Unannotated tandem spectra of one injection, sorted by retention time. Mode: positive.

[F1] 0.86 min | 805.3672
strong (>30%): 437.1932 805.3672
medium (5-30%): 391.1710
weak (<5%): 407.1805 421.2082

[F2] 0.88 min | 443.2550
strong (>30%): 443.2552
medium (5-30%): 59.0633 119.0860 398.2020
weak (<5%): 120.0888 135.0806 147.1148 263.1252 264.1319 301.0636 323.2300 339.0080 381.1818 428.2473

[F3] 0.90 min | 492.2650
strong (>30%): 88.1130 492.2652
medium (5-30%): 184.0725 363.1745 419.2334 447.2177 475.2426 475.2975
weak (<5%): 59.0624 251.0543 307.1049 307.1171 372.2132 474.2960

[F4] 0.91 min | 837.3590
strong (>30%): 423.1559 453.1671
medium (5-30%): 423.2148 437.1910
weak (<5%): 327.1987 405.1549 421.2039 422.1892 422.2228 438.2032 439.2021 495.2070 495.2208 819.1859

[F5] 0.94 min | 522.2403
strong (>30%): 393.0854 449.1474 522.2409
medium (5-30%): 260.9915 337.0231 505.2184
weak (<5%): 88.1130 105.0710 265.1083 385.1581 466.1776

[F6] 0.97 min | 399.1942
strong (>30%): 119.0857 338.9690 343.1297 399.1962
medium (5-30%): 199.0724 227.0455 235.1468 256.9637 283.1093 287.0663
weak (<5%): 83.0484 175.0181 299.1640 339.1521

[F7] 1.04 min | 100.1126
strong (>30%): 55.0571 83.0874 100.1143
weak (<5%): 53.0453 58.0679

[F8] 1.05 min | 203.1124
strong (>30%): 82.9989 101.0077 143.0557 203.1128
medium (5-30%): 143.0150
weak (<5%): 100.0776 102.0926 120.9625 143.0353 161.0583 161.9615

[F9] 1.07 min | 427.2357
strong (>30%): 427.2349
medium (5-30%): 59.0628
weak (<5%): 88.1147 119.0848 262.9728 306.8747 315.1802 329.1247 339.2166 344.9888 366.9851 367.0120 383.1733 395.1841

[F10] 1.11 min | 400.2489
strong (>30%): 88.1137 133.0640 233.1147 271.1537 383.2755 400.2510
medium (5-30%): 83.0530 119.0845 159.1145 249.1129 318.1158 337.1773 365.3115 383.1833

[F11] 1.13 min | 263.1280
strong (>30%): 82.9988 101.0088 143.0550 203.1138 263.1269
medium (5-30%): 104.9921 119.0860 133.0642 143.0219 161.0630 203.0783 245.2265
weak (<5%): 135.0785 189.0893

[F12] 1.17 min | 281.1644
strong (>30%): 149.0239 150.0258 151.0285 281.1640
medium (5-30%): 57.0723 98.9751 100.9761 160.9948 161.0335 207.0934 221.0533
weak (<5%): 122.0323 127.0821 263.2417

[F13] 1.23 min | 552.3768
strong (>30%): 494.3220
medium (5-30%): 104.1062 184.0719 476.3093 552.3805
weak (<5%): 319.1971 414.3324 476.3258 493.2711 534.3060 535.2289

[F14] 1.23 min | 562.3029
strong (>30%): 562.2946
medium (5-30%): 104.1093 203.0095 395.1084 452.1685 482.4189 483.2532 504.3081 507.2463 542.3187 558.2766 558.3234
weak (<5%): 501.1697 557.1393

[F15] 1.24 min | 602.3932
strong (>30%): 544.3379
medium (5-30%): 184.0731 526.3264 602.3901
weak (<5%): 104.1073

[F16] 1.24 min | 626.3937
strong (>30%): 568.3385
medium (5-30%): 184.0733 550.3271 626.3939
weak (<5%): 104.1079 566.3112

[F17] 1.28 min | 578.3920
strong (>30%): 520.3383
medium (5-30%): 184.0726 502.3274 578.3917
weak (<5%): 104.1075

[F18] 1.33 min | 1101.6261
strong (>30%): 1101.6229
medium (5-30%): 558.2925 582.2929
weak (<5%): 499.2209 523.2216 542.3219

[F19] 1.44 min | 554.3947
strong (>30%): 184.0735 496.3401
medium (5-30%): 478.3297 554.3914

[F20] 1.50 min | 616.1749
strong (>30%): 616.1747
medium (5-30%): 518.3215 534.2943 557.1628
weak (<5%): 203.0090 262.0834 453.1729 459.2459 475.2220 498.1519 500.2314 513.1880 556.2693 614.2027

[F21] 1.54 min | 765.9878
strong (>30%): 518.3213
medium (5-30%): 459.2476 765.9834

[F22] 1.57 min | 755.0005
strong (>30%): 496.3361 518.3162
medium (5-30%): 184.0719 459.2461 478.3287
weak (<5%): 104.1084 313.2736 695.2576

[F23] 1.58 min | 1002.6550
strong (>30%): 1002.6530
medium (5-30%): 496.3377 991.6636
weak (<5%): 104.1079 478.3275 510.3546 518.3160 754.9803 999.4564

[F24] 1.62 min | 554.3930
strong (>30%): 496.3391
medium (5-30%): 184.0733 478.3287 554.3923
weak (<5%): 104.1078

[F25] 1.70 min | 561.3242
strong (>30%): 501.1832 502.2417
medium (5-30%): 59.0637 104.1071 501.2334 559.5248
weak (<5%): 105.1107 501.2560

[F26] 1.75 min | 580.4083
strong (>30%): 522.3544
medium (5-30%): 184.0730 504.3436 580.4076
weak (<5%): 104.1077

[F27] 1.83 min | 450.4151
strong (>30%): 88.1137 433.1536 450.4154
medium (5-30%): 239.1546 319.1864 325.2139 432.3586 433.1808 433.2177
weak (<5%): 105.0675 390.2764 397.2967 415.3339 432.2838

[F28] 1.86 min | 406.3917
strong (>30%): 88.1131 406.3902
medium (5-30%): 195.1318 297.0852 319.1939 346.0121
weak (<5%): 100.1114 149.0463 284.0205 320.1949 371.0972 389.2063 389.2467 389.2857

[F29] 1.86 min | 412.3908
strong (>30%): 59.0625 412.3871
medium (5-30%): 88.1151 100.1119 367.2003 395.2918
weak (<5%): 83.0902 295.1749 325.1794 352.1735 359.2944 377.2976 395.2427 395.2623

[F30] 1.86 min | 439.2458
strong (>30%): 319.1945
medium (5-30%): 379.2159 439.2484
weak (<5%): 379.2533

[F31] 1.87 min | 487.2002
strong (>30%): 487.2000
medium (5-30%): 219.0530 353.1309
weak (<5%): 157.0639 428.2883

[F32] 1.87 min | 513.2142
strong (>30%): 457.1508 513.2136
weak (<5%): 184.0720 185.0763 186.0759 393.1770 495.3488

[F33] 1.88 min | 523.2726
strong (>30%): 184.0726 505.3488 523.2692
medium (5-30%): 59.0633 104.1071 105.1102 124.9998 185.0761 340.2926 359.1885 521.7014

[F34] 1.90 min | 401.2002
strong (>30%): 401.1970
medium (5-30%): 341.0927 341.1866
weak (<5%): 59.0627 88.1135 111.0450 255.1371

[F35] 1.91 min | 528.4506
strong (>30%): 327.2008 328.2057 329.2063 511.4112
medium (5-30%): 89.0606 90.0658 133.0863 134.0885 135.0906 177.1126 178.1134 179.1179 221.1425 469.2944

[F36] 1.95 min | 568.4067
strong (>30%): 510.3538
medium (5-30%): 184.0728 492.3433 568.4049
weak (<5%): 104.1077

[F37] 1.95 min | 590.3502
strong (>30%): 435.1680 532.3362
medium (5-30%): 59.0632 100.1143 102.1280 183.0389 229.0010 379.1031 473.2624 491.2336 531.2714
weak (<5%): 88.1125 165.0298 327.2913

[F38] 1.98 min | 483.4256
strong (>30%): 283.1747 284.1783 466.3818
medium (5-30%): 89.0602 133.0854 134.0895 177.1113 178.1148
weak (<5%): 90.0652 104.1074 195.1237 239.1501 240.1544 481.8736

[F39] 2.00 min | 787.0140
strong (>30%): 532.3347
medium (5-30%): 473.2639 787.0115

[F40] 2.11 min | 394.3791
strong (>30%): 195.1223 377.3252
medium (5-30%): 89.0610 133.0858 177.1111
weak (<5%): 151.0965

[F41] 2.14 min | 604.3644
strong (>30%): 604.3571
medium (5-30%): 74.0977 487.2725 531.2773 546.3545
weak (<5%): 116.1437 119.0848 146.9804 341.3057 411.1827 441.3282 530.3903 551.3314 569.3569

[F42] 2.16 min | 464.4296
strong (>30%): 88.1127 464.4327
medium (5-30%): 292.3012 310.3061 446.3009
weak (<5%): 171.1365 298.0873 390.2679 390.2888 411.3291 429.3224 429.3443 447.1202

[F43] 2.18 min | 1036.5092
strong (>30%): 531.2738 548.2975 1036.5082
medium (5-30%): 397.1999
weak (<5%): 119.0851 263.1296 307.1149 411.1779 547.2702

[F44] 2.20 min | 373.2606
strong (>30%): 295.1945 373.2556
medium (5-30%): 264.2382 283.2548 284.2645 315.1750 320.3020 355.2156 355.2502 356.1059 356.2812 356.2989
weak (<5%): 263.2380 356.1188

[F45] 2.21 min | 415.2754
strong (>30%): 295.1940
medium (5-30%): 355.2173 355.2507 415.2807
weak (<5%): 313.2040

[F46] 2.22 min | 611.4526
strong (>30%): 295.1945 524.3697 551.4342
medium (5-30%): 184.0726
weak (<5%): 355.2174 506.3645

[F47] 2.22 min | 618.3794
strong (>30%): 618.3760
medium (5-30%): 88.1130
weak (<5%): 531.2743 558.4391 558.4619 616.4324

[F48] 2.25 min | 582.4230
strong (>30%): 524.3712
medium (5-30%): 184.0739 506.3602 582.4240

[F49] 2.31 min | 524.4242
strong (>30%): 184.0726 506.3589
medium (5-30%): 86.0980 104.1077 125.0003 166.0629 258.1100 341.3053 447.2863 522.7032
weak (<5%): 60.0839

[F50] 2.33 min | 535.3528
strong (>30%): 487.2782 524.3705 535.3547
medium (5-30%): 104.1071 184.0718 490.3117 506.3584
weak (<5%): 341.3039 526.3555

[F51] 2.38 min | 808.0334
strong (>30%): 546.3533 808.0343
medium (5-30%): 487.2794

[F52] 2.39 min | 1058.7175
strong (>30%): 1047.7358 1058.7191
medium (5-30%): 524.3696
weak (<5%): 487.2794 538.3893 546.3534 1055.3383

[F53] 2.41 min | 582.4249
strong (>30%): 524.3690
medium (5-30%): 184.0729 506.3589 582.4227
weak (<5%): 104.1075

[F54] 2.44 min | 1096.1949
strong (>30%): 1096.1809
medium (5-30%): 546.3510 547.3562 1069.7159
weak (<5%): 104.1057 487.2748 488.2751 524.3687 530.3818 531.3849 562.3300 572.3636 983.5717 1070.7186

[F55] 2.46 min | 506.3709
strong (>30%): 321.0293 377.0869 433.1506 463.2721 489.2164
medium (5-30%): 86.0958 88.1143 147.0210 163.0131 343.3064 445.2672 447.2867 462.2795 489.3118

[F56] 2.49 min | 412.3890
strong (>30%): 59.0622 100.1125 412.3863
medium (5-30%): 83.0887 88.1142 325.2852 376.3216 377.3285 395.3199
weak (<5%): 55.0588 59.0700 133.0616 354.1935 395.2933

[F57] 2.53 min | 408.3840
strong (>30%): 195.1232 391.3427
medium (5-30%): 89.0610 133.0864 177.1126
weak (<5%): 149.0235 151.0965

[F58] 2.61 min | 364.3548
strong (>30%): 151.0972 347.3175
medium (5-30%): 89.0605 133.0850

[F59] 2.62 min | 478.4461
strong (>30%): 88.1129 478.4470
weak (<5%): 346.3018 418.1996 443.3905

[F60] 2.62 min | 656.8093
strong (>30%): 581.2409 583.2472 637.3036 639.3097 656.8081
medium (5-30%): 525.1792 526.1832 527.1873 582.2439 640.3126 654.3296
weak (<5%): 393.0861 638.3066 648.2937

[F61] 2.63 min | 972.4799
strong (>30%): 637.3046 654.3312
medium (5-30%): 581.2427 972.4796
weak (<5%): 525.1795 638.3097

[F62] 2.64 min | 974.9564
strong (>30%): 637.3054 659.2867 974.9568
medium (5-30%): 581.2405 638.3065 639.3077 654.3326
weak (<5%): 640.3151 656.3428 966.4426

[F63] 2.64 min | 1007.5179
strong (>30%): 637.3045 724.4075 1007.5177
medium (5-30%): 369.2998 370.3037 371.3050 581.2389 654.3314 947.5115
weak (<5%): 88.1131 659.2880 717.2446 737.2672 990.6368

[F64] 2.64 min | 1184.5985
strong (>30%): 531.2744 1184.5964
medium (5-30%): 397.2007 548.3001 637.3060
weak (<5%): 119.0863 411.1838 654.3327

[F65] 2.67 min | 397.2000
strong (>30%): 119.0866 397.2011
medium (5-30%): 135.0858 263.1293 315.2271
weak (<5%): 107.0912 117.0741 129.0621 133.0637 156.0876 157.1010 171.1155 256.9656 337.3029

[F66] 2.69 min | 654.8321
strong (>30%): 581.2429 637.3046 638.3096
medium (5-30%): 525.1791 582.2465
weak (<5%): 337.0228 393.0856 469.1165 526.1836 654.8315

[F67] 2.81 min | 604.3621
strong (>30%): 604.3594
medium (5-30%): 74.0979 531.2805 546.3507
weak (<5%): 119.0853 263.1239 299.1361 397.2083 411.1973 461.2421 487.2773 569.3918 569.4068 587.3644

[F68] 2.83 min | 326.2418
strong (>30%): 88.1132
medium (5-30%): 84.0842 89.1155 170.1005 224.1089 238.1537 239.1377 239.1488 266.1736 291.2167 308.2937 309.1605 309.2200 309.2782

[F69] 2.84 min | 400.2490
strong (>30%): 88.1131 311.2930 400.2468
medium (5-30%): 271.1574 300.1674 339.9787 347.2928 365.2723 365.3047 365.3416 383.2862 383.3082 383.3399
weak (<5%): 383.2363

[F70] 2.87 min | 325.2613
strong (>30%): 88.1139 308.2922
medium (5-30%): 127.0846 208.1720 223.1109 224.1451 238.1541 242.1434 242.1908 264.9928 265.0755 273.2614 291.2699 308.2637

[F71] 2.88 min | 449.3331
strong (>30%): 59.0623 449.3355
medium (5-30%): 366.2147 389.0207
weak (<5%): 58.8878 88.1158 102.1271 282.9464 311.0024 366.1606 366.1903 389.3047 405.0248 413.3071

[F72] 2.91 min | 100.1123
strong (>30%): 55.0573 83.0873 100.1136
weak (<5%): 53.0423 58.0688

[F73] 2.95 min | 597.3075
strong (>30%): 597.3068
medium (5-30%): 59.0627 455.1328 537.2811
weak (<5%): 219.1737 269.1328 403.2035 403.3574 404.3585 493.2398 537.2072 553.1924 562.4852 580.5002

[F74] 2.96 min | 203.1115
strong (>30%): 82.9987 101.0090 143.0550 203.1124
medium (5-30%): 102.1294 143.0313 143.0857 161.0653 161.0928
weak (<5%): 101.9493 111.0039 119.0175 128.0576 143.0206

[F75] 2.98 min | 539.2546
strong (>30%): 539.2546
medium (5-30%): 104.1061 107.0461 131.0836 159.0788 175.0159 184.0696 231.0733 323.2264 405.2220 479.2563 483.2079 521.3727
weak (<5%): 483.1855

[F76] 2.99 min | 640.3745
strong (>30%): 640.3692
medium (5-30%): 100.1124 102.1303 536.2156 555.2390 580.2001 580.2338 587.4812 596.2725 605.4755 623.2822 623.4725
weak (<5%): 543.1036 561.4890

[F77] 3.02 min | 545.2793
strong (>30%): 229.0020 435.1695 545.2792
medium (5-30%): 183.0414 379.1093
weak (<5%): 144.9428 165.0319 397.1968 485.2112

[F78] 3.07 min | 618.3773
strong (>30%): 88.1135
medium (5-30%): 88.0772 161.1318 498.2038 573.3141 583.4072
weak (<5%): 102.1312 184.0671 411.3091 531.2672 531.2822 559.1592

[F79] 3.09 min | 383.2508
strong (>30%): 323.2263 383.2539

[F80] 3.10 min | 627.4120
strong (>30%): 219.1747
medium (5-30%): 283.1086 568.3775 569.2366 610.3759
weak (<5%): 59.0650 163.1078 323.2318 444.3921 609.4749

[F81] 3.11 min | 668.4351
strong (>30%): 309.2103 310.2140 323.2260 324.2285 608.4993
medium (5-30%): 383.2479 384.2500 607.4962
weak (<5%): 650.5043 651.2904

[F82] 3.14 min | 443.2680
strong (>30%): 323.2260
medium (5-30%): 309.2098 383.2436 443.2651

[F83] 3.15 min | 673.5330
strong (>30%): 329.2427 673.5345
medium (5-30%): 367.2827 389.2640 613.5000

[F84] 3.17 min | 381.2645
strong (>30%): 323.2263 381.2644
weak (<5%): 88.1146 195.1235 196.1299 197.0920 260.9522 280.1645 298.1437 298.1523 323.2492 339.1914 363.3158 364.3226

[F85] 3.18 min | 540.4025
strong (>30%): 88.1130 540.4042
medium (5-30%): 309.2148 327.2053 420.2294 480.2233 487.4037 523.4123
weak (<5%): 89.0623 196.0669 372.9711 384.2457 505.3856 523.3638

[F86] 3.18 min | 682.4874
strong (>30%): 682.4903
medium (5-30%): 324.1841 327.2921 338.1997 430.2500 664.4797
weak (<5%): 367.2848 398.2245 581.2522 608.4532 622.1645 622.4796 637.2859 665.3176

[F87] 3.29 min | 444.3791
strong (>30%): 59.0639 444.3793
medium (5-30%): 315.1811 323.2191 324.2261 427.3053 427.4056
weak (<5%): 102.1253 197.1225 309.2072 310.2001 323.2417 384.2536 427.3385

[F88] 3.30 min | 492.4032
strong (>30%): 102.1280 492.4038
medium (5-30%): 363.1728 419.2371 475.2939
weak (<5%): 60.0829 100.1137 251.0432 307.1100 433.2750 434.2775

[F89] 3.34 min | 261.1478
strong (>30%): 98.9765 159.0335
medium (5-30%): 99.9805 140.0018 140.9621 141.0046 141.0379 158.9973 160.0359 200.9342 201.0151 201.0624 201.0952 226.1833

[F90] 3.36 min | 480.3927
strong (>30%): 88.1129 89.1168 480.3953
medium (5-30%): 445.3708 463.3777
weak (<5%): 90.1202 223.0624 239.1526 267.1791 372.9697 414.2652 420.2101

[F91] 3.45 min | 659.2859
strong (>30%): 659.2940
medium (5-30%): 642.4390
weak (<5%): 129.1015 269.1324 269.2065 413.2645 553.2650 599.2313

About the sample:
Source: Rattus norvegicus
Treatment: untrained control
Strain: high capacity runner (HCR)
Sex: Male
Time: 4 week of age
Method: RP LC-QTOF
Material: plasma
Dataset: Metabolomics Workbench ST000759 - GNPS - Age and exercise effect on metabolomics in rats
